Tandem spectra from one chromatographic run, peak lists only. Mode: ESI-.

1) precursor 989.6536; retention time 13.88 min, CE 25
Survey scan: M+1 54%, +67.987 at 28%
peak_mz: 118.9658, 146.9608, 174.9559
height: 32, 245, 1000

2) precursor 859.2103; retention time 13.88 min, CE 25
peak_mz: 78.9581, 168.0429, 799.6733
height: 58, 175, 1000

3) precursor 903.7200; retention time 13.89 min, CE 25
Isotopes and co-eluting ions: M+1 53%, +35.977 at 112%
peak_mz: 89.0236, 95.9998, 168.0429, 185.7773, 301.9030, 582.6461, 656.3265, 794.1980, 799.6765
height: 1000, 102, 237, 133, 211, 115, 113, 141, 927

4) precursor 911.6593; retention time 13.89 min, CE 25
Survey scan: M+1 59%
peak_mz: 78.9580, 96.9593, 96.9688, 339.7831
height: 99, 1000, 301, 39

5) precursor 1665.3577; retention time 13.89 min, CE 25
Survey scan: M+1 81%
peak_mz: 78.9582, 90.6657, 104.7823, 115.3540, 150.6778, 159.3732, 164.9928, 168.0427, 188.6090, 217.8305, 334.3801, 799.6725, 800.6774, 1025.4181
height: 132, 60, 53, 58, 47, 54, 55, 111, 56, 56, 62, 957, 1000, 64

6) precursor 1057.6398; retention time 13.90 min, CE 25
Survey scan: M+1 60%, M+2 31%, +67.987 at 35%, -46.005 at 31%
peak_mz: 146.9607, 174.9559, 227.8912, 242.9441, 281.2521, 301.9043, 351.8757
height: 115, 1000, 21, 151, 36, 37, 20

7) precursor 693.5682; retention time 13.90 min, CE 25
peak_mz: 79.1057, 172.0418, 292.7352, 348.3361, 358.3990, 391.3806, 481.7319, 554.4768, 647.6208, 659.6047
height: 80, 83, 72, 78, 81, 106, 78, 93, 1000, 90

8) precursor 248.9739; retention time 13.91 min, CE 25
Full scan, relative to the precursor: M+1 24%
peak_mz: 112.9850, 248.9740
height: 82, 1000

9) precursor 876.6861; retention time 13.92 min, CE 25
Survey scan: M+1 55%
peak_mz: 77.9879, 168.0441, 356.8073, 799.6729, 876.6736
height: 83, 162, 102, 1000, 298

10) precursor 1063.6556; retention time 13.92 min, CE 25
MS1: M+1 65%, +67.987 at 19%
peak_mz: 112.9849, 180.9732, 248.9614, 250.8092, 799.6769, 845.5687
height: 1000, 100, 88, 20, 23, 21

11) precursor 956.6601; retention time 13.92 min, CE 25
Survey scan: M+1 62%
peak_mz: 85.0341, 112.9849, 281.9575, 465.0722
height: 99, 1000, 120, 130

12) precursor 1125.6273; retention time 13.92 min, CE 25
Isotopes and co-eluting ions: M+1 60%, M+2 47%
peak_mz: 146.9597, 174.9560, 242.9442, 311.1689, 570.3593, 689.6371, 735.8920
height: 51, 1000, 459, 77, 47, 50, 54

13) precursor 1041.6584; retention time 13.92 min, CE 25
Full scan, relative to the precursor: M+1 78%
peak_mz: 115.9206, 130.9838, 155.9067, 158.9776, 226.9661, 252.7765, 600.5470
height: 104, 106, 87, 1000, 267, 99, 100

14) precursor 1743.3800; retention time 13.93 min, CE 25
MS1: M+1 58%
peak_mz: 78.9583, 112.9849, 168.0436, 301.9051, 799.6747, 800.6760
height: 26, 1000, 22, 22, 247, 203

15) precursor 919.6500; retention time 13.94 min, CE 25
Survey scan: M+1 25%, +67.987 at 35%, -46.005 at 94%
peak_mz: 83.0990, 102.9561, 104.9531, 108.9325, 799.6798
height: 81, 562, 1000, 75, 188

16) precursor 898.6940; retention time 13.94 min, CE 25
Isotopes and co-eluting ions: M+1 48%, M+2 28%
peak_mz: 112.9849, 152.9956, 267.9686, 281.2485, 301.9473, 305.2504, 450.6821, 599.9139, 811.6353, 838.6663
height: 105, 125, 120, 85, 91, 1000, 92, 95, 109, 392

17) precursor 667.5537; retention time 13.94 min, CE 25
peak_mz: 83.1514, 107.8230, 157.5726, 159.7827, 205.8726, 450.6674, 621.6057
height: 230, 253, 235, 238, 293, 284, 1000

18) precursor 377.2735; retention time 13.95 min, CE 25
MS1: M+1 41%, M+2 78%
peak_mz: 85.3674, 152.5409, 235.5769
height: 901, 1000, 911

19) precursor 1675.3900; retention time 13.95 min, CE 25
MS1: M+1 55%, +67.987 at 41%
peak_mz: 78.9582, 168.0428, 799.6736, 800.6769, 801.6740, 859.6914
height: 89, 127, 1000, 903, 25, 21

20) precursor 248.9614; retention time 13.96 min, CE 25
peak_mz: 112.9850, 180.9131, 180.9725
height: 1000, 45, 24

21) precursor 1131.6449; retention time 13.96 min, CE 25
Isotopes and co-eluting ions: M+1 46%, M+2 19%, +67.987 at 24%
peak_mz: 76.0302, 112.9850, 180.9726, 209.9821, 248.9607, 285.3121, 352.7610
height: 32, 1000, 216, 36, 274, 34, 34

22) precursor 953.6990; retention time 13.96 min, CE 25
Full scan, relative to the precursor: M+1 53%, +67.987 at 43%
peak_mz: 112.9849, 162.8588, 223.1696, 254.2224, 281.2492, 469.1275, 825.6992
height: 1000, 65, 65, 84, 82, 69, 106

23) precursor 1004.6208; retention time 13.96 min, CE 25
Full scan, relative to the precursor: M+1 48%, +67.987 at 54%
peak_mz: 109.8933, 152.8997, 251.9686, 267.9688, 475.5746, 636.0895, 660.3580, 898.5978, 944.5994
height: 91, 88, 104, 1000, 111, 112, 248, 172, 188

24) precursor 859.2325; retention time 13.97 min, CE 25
peak_mz: 78.9582, 168.0429, 799.6734
height: 46, 176, 1000

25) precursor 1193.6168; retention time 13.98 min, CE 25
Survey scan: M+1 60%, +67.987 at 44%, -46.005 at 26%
peak_mz: 108.0288, 146.9601, 174.9558, 242.9441, 310.9314, 447.7449
height: 77, 86, 1000, 620, 174, 90

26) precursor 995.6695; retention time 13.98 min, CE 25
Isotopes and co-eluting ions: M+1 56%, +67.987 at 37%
peak_mz: 112.9849, 180.9730, 799.6736
height: 1000, 121, 107

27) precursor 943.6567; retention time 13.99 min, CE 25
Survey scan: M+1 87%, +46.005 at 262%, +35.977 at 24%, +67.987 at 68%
peak_mz: 102.9561, 128.9594, 168.0433, 178.9737, 216.0639, 507.3490, 799.6738
height: 145, 333, 141, 105, 162, 98, 1000

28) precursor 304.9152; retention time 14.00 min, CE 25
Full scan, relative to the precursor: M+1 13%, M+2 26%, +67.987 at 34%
peak_mz: 146.9609, 174.9560, 304.9167
height: 182, 1000, 26

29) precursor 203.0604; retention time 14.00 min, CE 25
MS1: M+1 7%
peak_mz: 113.0604, 114.9380, 118.9659, 156.9992, 158.8935, 158.9973, 160.8928, 161.0130, 175.0668, 201.0450, 203.0604
height: 21, 103, 86, 56, 20, 48, 44, 1000, 20, 30, 233

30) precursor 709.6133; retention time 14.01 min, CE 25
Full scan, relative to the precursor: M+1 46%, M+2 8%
peak_mz: 138.8679, 217.2680, 638.1324
height: 827, 1000, 854

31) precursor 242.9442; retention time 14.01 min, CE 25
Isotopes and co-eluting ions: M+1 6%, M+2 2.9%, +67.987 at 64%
peak_mz: 146.9608, 174.9559
height: 260, 1000

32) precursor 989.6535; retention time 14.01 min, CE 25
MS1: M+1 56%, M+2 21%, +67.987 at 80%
peak_mz: 118.9658, 146.9609, 174.9560
height: 25, 243, 1000

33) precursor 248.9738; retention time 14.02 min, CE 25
peak_mz: 112.9849, 180.9106, 180.9736, 248.9740
height: 668, 30, 19, 1000

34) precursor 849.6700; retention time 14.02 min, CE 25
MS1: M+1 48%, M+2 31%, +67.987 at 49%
peak_mz: 78.9584, 168.0433, 194.2184, 243.0756, 251.8035, 275.2101, 301.9479, 799.6729
height: 57, 155, 23, 23, 30, 22, 45, 1000

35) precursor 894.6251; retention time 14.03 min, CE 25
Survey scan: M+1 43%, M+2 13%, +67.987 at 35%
peak_mz: 116.9409, 152.9962, 281.2497, 283.2648, 365.3435, 367.3591, 449.8448, 503.3521, 564.2829, 630.3767, 708.9528, 807.5896, 826.6353, 894.6238
height: 28, 36, 1000, 27, 284, 36, 28, 38, 28, 44, 26, 31, 314, 161

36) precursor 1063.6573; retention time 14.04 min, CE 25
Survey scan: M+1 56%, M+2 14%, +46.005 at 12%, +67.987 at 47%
peak_mz: 109.1147, 110.0868, 112.9849, 180.9728, 248.9599, 320.7051, 468.3649, 823.5461, 834.5314
height: 22, 27, 1000, 116, 104, 26, 22, 25, 24

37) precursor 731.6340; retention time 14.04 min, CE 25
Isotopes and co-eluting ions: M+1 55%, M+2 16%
peak_mz: 82.9534, 84.0083, 169.0136, 204.0153, 208.0764, 255.2358, 363.6704, 517.2818, 646.6204
height: 315, 1000, 135, 173, 154, 277, 171, 149, 301

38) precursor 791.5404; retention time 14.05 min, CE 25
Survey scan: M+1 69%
peak_mz: 87.9245, 103.9194, 141.9594, 177.9569, 185.9493, 479.3105, 493.2868, 507.3040, 508.3159, 671.5270, 731.5465, 733.5370, 745.5391, 791.5374
height: 298, 623, 205, 226, 473, 199, 182, 652, 180, 208, 153, 191, 601, 1000

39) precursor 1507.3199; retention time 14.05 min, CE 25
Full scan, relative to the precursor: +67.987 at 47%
peak_mz: 84.8499, 88.5018, 112.9859, 121.4989, 799.6741
height: 80, 62, 77, 65, 1000

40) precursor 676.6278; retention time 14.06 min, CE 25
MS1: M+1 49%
peak_mz: 301.9512, 614.6307, 620.7582, 676.6327
height: 1000, 393, 401, 876

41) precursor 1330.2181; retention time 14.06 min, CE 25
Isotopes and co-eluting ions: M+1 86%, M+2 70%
peak_mz: 94.7206, 122.4331, 153.8156, 242.4780, 303.0569, 1111.9490
height: 817, 899, 848, 860, 999, 1000

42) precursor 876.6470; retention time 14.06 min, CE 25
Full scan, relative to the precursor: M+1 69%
peak_mz: 140.0111, 196.0382, 241.2164, 259.2440, 269.2494, 303.2342, 393.3750, 470.0190, 533.2902, 547.6533, 590.4257, 662.6230, 799.6769, 876.6570
height: 33, 42, 39, 52, 33, 1000, 379, 27, 25, 24, 43, 30, 50, 179

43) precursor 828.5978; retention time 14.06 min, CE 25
peak_mz: 112.9849, 200.9704, 253.2182, 255.2338, 281.2490, 281.2821, 282.2530, 283.2554, 337.3155, 365.3445, 366.3482, 367.3566, 471.9813, 768.5499
height: 485, 56, 282, 89, 1000, 65, 833, 239, 65, 236, 274, 251, 68, 60

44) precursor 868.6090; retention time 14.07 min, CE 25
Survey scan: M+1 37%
peak_mz: 212.0663, 281.2494, 281.2827, 283.2676, 305.2503, 309.2797, 337.3113, 339.3281, 484.1178, 800.6183
height: 45, 1000, 73, 57, 158, 52, 229, 302, 50, 407

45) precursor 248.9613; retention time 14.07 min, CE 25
peak_mz: 112.9849, 180.9119
height: 1000, 20

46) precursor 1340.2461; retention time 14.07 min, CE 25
peak_mz: 80.0679, 135.8329, 152.0237, 301.9502, 310.3106, 349.2801, 390.3739, 547.1565, 646.6176
height: 45, 48, 45, 67, 46, 48, 73, 48, 1000

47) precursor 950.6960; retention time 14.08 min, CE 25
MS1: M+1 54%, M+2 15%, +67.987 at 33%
peak_mz: 112.9849, 301.9449, 450.8534, 627.7570, 701.5499, 933.5396
height: 1000, 69, 36, 34, 34, 36

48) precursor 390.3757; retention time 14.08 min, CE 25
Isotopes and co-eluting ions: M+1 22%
peak_mz: 144.9223, 179.9670, 189.9280, 390.3757
height: 17, 16, 16, 1000

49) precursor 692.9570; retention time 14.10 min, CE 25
peak_mz: 237.2228, 263.2394, 347.3316, 364.3610, 365.3441, 390.3753, 391.3825, 406.3732, 616.6075, 646.6171, 647.6193
height: 86, 102, 51, 61, 60, 292, 40, 45, 82, 1000, 267

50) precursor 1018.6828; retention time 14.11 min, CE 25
peak_mz: 89.0233, 101.0234, 112.9851, 113.0230, 124.0935, 150.9154, 162.1090, 276.1791, 334.7089, 382.0468, 407.2425, 566.3727, 903.4213, 972.7361
height: 214, 145, 1000, 132, 138, 140, 133, 115, 123, 124, 127, 128, 141, 373

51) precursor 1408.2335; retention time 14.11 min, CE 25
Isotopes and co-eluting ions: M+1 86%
peak_mz: 112.9848, 417.8670, 624.4910, 913.9771, 1186.1631, 1318.9697, 1319.8865
height: 1000, 686, 575, 682, 751, 600, 625

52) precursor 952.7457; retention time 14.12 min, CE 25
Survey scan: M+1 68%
peak_mz: 112.9848, 221.1197, 238.2020, 253.2184, 255.2338, 281.2495, 283.2643, 755.0677
height: 637, 166, 157, 1000, 235, 553, 221, 199

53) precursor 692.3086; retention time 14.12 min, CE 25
peak_mz: 237.2230, 263.2404, 347.3358, 364.3603, 365.3469, 390.3758, 406.3704, 614.5945, 616.6085, 646.6171
height: 51, 94, 22, 60, 38, 210, 38, 36, 82, 1000

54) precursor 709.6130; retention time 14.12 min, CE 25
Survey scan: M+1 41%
peak_mz: 87.0081, 196.1155, 240.1085
height: 1000, 894, 850

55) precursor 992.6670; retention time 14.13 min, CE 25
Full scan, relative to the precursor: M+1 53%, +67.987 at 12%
peak_mz: 112.9849, 180.9727, 832.6554
height: 1000, 100, 65

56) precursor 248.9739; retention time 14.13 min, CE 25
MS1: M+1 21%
peak_mz: 108.0891, 112.9849, 229.8093, 248.9740
height: 5, 241, 5, 1000

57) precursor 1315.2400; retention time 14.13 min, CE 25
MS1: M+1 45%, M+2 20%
peak_mz: 95.9149, 103.1213, 127.1436, 199.2114, 620.5972, 621.6087, 646.6204, 647.6199
height: 474, 442, 472, 526, 676, 913, 1000, 672

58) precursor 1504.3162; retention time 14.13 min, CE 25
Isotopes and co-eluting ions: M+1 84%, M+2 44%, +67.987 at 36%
peak_mz: 85.7422, 89.0233, 101.0239, 110.3530, 132.4360, 302.6289, 308.9545, 407.7366, 648.6329, 810.6815, 955.6021
height: 117, 296, 198, 146, 139, 139, 164, 135, 470, 1000, 145

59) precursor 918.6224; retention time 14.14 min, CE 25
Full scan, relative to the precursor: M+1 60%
peak_mz: 80.9340, 102.9565, 140.0117, 259.2444, 303.2340, 367.3598, 564.4075, 652.0047, 828.5908, 850.6351, 850.8091, 872.6028
height: 21, 34, 43, 62, 1000, 338, 81, 22, 24, 357, 32, 52

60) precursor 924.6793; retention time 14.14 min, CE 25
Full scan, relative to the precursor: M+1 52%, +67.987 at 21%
peak_mz: 112.9849, 832.6572
height: 1000, 29

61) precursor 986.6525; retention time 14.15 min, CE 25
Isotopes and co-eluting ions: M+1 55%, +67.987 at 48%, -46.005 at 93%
peak_mz: 89.0234, 101.0237, 113.0237, 118.9655, 119.0346, 143.0344, 146.9609, 174.9560, 179.0551, 303.2330, 662.6525, 674.6689, 850.6318, 894.6344
height: 163, 138, 83, 78, 58, 37, 317, 1000, 47, 173, 42, 45, 87, 73

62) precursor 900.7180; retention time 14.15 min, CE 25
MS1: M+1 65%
peak_mz: 89.0236
height: 1000

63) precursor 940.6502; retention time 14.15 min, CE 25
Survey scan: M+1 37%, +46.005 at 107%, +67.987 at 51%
peak_mz: 112.9852, 118.9659, 126.9048, 128.0351, 128.9591, 129.0553, 142.9661, 202.9881, 217.0933, 279.2350, 281.2513, 848.6315, 880.6870, 894.6398
height: 136, 450, 140, 173, 900, 229, 224, 444, 107, 268, 120, 99, 157, 1000

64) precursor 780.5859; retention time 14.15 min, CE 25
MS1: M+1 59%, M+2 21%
peak_mz: 100.9328, 106.9700, 115.9201, 158.9752
height: 110, 45, 1000, 898

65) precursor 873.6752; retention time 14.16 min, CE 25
peak_mz: 78.9582, 168.0429, 813.6888
height: 61, 195, 1000

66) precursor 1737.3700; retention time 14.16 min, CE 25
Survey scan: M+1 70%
peak_mz: 112.9849, 113.9887
height: 1000, 23

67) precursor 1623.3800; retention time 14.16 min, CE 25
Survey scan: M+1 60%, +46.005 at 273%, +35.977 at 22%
peak_mz: 89.0236, 101.0236, 113.0237, 119.0343, 143.0344, 161.0454, 179.0565, 301.9023, 367.3603, 392.3926, 648.6322, 649.6368, 810.6857, 811.6899
height: 745, 635, 331, 457, 116, 94, 212, 67, 65, 92, 861, 645, 979, 1000

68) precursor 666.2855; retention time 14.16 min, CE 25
peak_mz: 237.2237, 263.2400, 321.3174, 338.3454, 339.3293, 364.3602, 588.5753, 590.5927, 620.6011
height: 49, 42, 37, 41, 37, 147, 20, 50, 1000

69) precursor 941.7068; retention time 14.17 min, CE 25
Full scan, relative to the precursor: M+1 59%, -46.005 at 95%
peak_mz: 112.9850, 118.9659, 126.9047, 128.9590, 129.0553, 129.9756, 142.9665, 202.9879, 279.2340, 547.4817, 569.5146, 797.2794, 813.6934, 895.6462
height: 1000, 136, 51, 253, 131, 109, 58, 127, 43, 48, 48, 42, 117, 238

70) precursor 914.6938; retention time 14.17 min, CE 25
peak_mz: 102.9561, 103.0397, 149.9347, 221.1557, 236.1064, 253.2214, 279.2351, 281.2495, 293.1784, 365.3447, 367.3617, 852.9804, 854.6724, 868.5977
height: 1000, 156, 68, 124, 164, 136, 417, 588, 120, 170, 121, 68, 357, 78

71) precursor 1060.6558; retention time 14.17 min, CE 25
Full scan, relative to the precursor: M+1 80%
peak_mz: 87.0735, 112.9848, 193.9263, 346.0978, 832.6577
height: 87, 1000, 90, 115, 131

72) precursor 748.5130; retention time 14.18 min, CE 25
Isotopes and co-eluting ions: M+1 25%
peak_mz: 126.9044, 189.8322, 329.2484, 420.0364, 688.5324, 702.4075
height: 1000, 24, 36, 39, 31, 29

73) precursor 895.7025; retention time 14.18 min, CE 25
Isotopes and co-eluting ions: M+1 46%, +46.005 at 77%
peak_mz: 82.9533, 83.0241, 84.0082, 89.0237, 101.0237, 116.0085, 118.9658, 119.0340, 142.9656, 202.9871, 281.2503, 648.6342, 810.6854, 849.6348
height: 551, 211, 1000, 432, 504, 171, 994, 280, 345, 851, 245, 558, 566, 293

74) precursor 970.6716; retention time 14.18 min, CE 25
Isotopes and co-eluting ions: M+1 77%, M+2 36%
peak_mz: 97.8780, 100.9331, 115.9200, 149.0705, 158.9752, 431.5025
height: 40, 174, 1000, 42, 820, 39

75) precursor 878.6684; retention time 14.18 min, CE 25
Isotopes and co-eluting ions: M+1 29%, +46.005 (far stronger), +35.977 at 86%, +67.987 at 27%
peak_mz: 77.0109, 89.0235, 101.0239, 113.0242, 118.0276, 119.0348, 141.0039, 288.3529, 367.3629, 474.3871, 613.6555, 648.6317, 810.6869, 832.6550
height: 63, 292, 244, 88, 64, 172, 93, 64, 76, 88, 67, 351, 327, 1000

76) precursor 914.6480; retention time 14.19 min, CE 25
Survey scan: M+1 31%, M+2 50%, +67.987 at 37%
peak_mz: 102.9561, 103.0394, 178.0259, 221.1565, 236.1056, 279.2329, 281.2498, 293.1762, 365.3454, 393.3778, 854.6638, 868.6131
height: 1000, 184, 58, 78, 146, 348, 438, 145, 155, 66, 319, 65

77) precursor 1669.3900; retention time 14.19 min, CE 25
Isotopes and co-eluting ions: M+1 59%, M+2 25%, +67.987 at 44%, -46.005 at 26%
peak_mz: 89.0236, 101.0236, 113.0235, 119.0344, 143.0344, 161.0452, 179.0565, 367.3600, 392.3878, 648.6320, 649.6364, 810.5146, 810.6862, 811.6898
height: 482, 374, 185, 343, 63, 59, 167, 55, 60, 633, 408, 54, 934, 1000

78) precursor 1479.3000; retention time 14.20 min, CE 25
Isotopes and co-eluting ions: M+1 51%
peak_mz: 81.9620, 89.0237, 101.0228, 102.8490, 113.0232, 135.0453, 301.9063, 391.0179, 810.6860, 811.6868, 820.4559
height: 285, 469, 425, 276, 322, 317, 573, 325, 1000, 991, 347

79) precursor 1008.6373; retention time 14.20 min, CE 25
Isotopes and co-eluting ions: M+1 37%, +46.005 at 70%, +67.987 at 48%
peak_mz: 105.9262, 112.9849, 118.9656, 202.9874, 301.9060, 505.6722, 739.3801, 894.6395
height: 126, 968, 191, 283, 210, 122, 139, 1000

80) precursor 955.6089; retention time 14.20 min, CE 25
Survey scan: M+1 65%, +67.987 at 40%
peak_mz: 75.1013, 112.9850, 171.9466, 213.9566, 533.1879, 863.6081, 865.6169, 909.6008, 955.6076
height: 139, 151, 279, 153, 143, 331, 297, 1000, 480

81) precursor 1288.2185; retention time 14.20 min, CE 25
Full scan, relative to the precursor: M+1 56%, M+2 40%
peak_mz: 87.0981, 336.0229, 337.8015, 908.3157
height: 986, 801, 870, 1000

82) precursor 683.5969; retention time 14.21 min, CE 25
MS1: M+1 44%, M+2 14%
peak_mz: 344.2720, 384.3585, 560.6556
height: 506, 1000, 604

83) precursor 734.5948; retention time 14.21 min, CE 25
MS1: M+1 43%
peak_mz: 87.0077, 112.9849, 301.9049, 471.8187
height: 51, 1000, 35, 22

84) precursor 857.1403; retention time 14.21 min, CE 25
peak_mz: 85.0286, 89.0236, 101.0237, 113.0238, 119.0343, 143.0352, 161.0455, 179.0565, 367.3579, 392.3930, 648.6332, 649.6374, 810.6880, 811.6891
height: 61, 1000, 665, 367, 646, 115, 129, 242, 125, 113, 931, 473, 712, 648

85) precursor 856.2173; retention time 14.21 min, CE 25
peak_mz: 89.0236, 101.0237, 113.0238, 119.0344, 131.0344, 143.0346, 161.0448, 179.0559, 263.2398, 367.3604, 392.3919, 618.6149, 648.6324, 810.6865
height: 631, 451, 252, 389, 45, 81, 88, 159, 40, 90, 63, 39, 951, 1000

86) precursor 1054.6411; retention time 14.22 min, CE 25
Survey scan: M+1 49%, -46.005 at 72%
peak_mz: 92.8932, 146.9611, 169.0512, 174.9559, 242.9438, 281.1905, 315.2339, 427.4670, 894.6324, 986.7889, 1026.0547
height: 56, 176, 56, 1000, 61, 64, 63, 71, 60, 74, 69

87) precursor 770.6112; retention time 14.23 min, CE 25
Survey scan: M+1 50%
peak_mz: 92.0452, 210.1181, 267.2328, 281.2498, 309.2792, 323.2968, 337.3148, 345.3979, 412.1271, 770.6136
height: 45, 41, 183, 1000, 61, 70, 119, 41, 44, 188

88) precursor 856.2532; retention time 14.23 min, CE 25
peak_mz: 85.0287, 89.0236, 101.0237, 113.0238, 119.0344, 131.0339, 143.0343, 161.0452, 179.0561, 263.2369, 367.3599, 392.3921, 648.6322, 810.6871
height: 47, 679, 469, 260, 444, 45, 66, 91, 146, 38, 79, 74, 1000, 958

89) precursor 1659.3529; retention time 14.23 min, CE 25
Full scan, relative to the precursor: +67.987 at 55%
peak_mz: 77.6102, 79.4661, 111.8530, 203.0719, 212.3932, 410.5076, 416.0951, 630.0865, 846.6767, 847.6677, 1049.8844, 1089.1333, 1307.0138, 1634.3279
height: 703, 618, 648, 668, 652, 716, 718, 742, 1000, 995, 682, 866, 740, 759

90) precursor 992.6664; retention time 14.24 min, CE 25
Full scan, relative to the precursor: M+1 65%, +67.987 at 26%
peak_mz: 112.9850, 174.9563, 180.9729, 832.6551
height: 1000, 61, 110, 42

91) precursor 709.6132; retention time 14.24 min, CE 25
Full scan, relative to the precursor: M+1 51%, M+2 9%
peak_mz: 109.9985, 176.2051, 217.1303, 386.7227, 622.4875, 700.9761
height: 551, 596, 1000, 583, 718, 636

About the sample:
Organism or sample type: Homo sapiens
MS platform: ABI Sciex 6600 TripleTOF
Study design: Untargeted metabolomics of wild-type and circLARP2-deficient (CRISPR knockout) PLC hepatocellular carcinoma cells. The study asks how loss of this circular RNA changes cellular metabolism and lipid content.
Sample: strain: PLC/PRF/5 (PLC) hepatocellular carcinoma cell line; material: Cultured cells; genotype: wild type; chromatography: HILIC; ACQUITY UPLC BEH Amide (100 x 2.1mm,1.7um)
Data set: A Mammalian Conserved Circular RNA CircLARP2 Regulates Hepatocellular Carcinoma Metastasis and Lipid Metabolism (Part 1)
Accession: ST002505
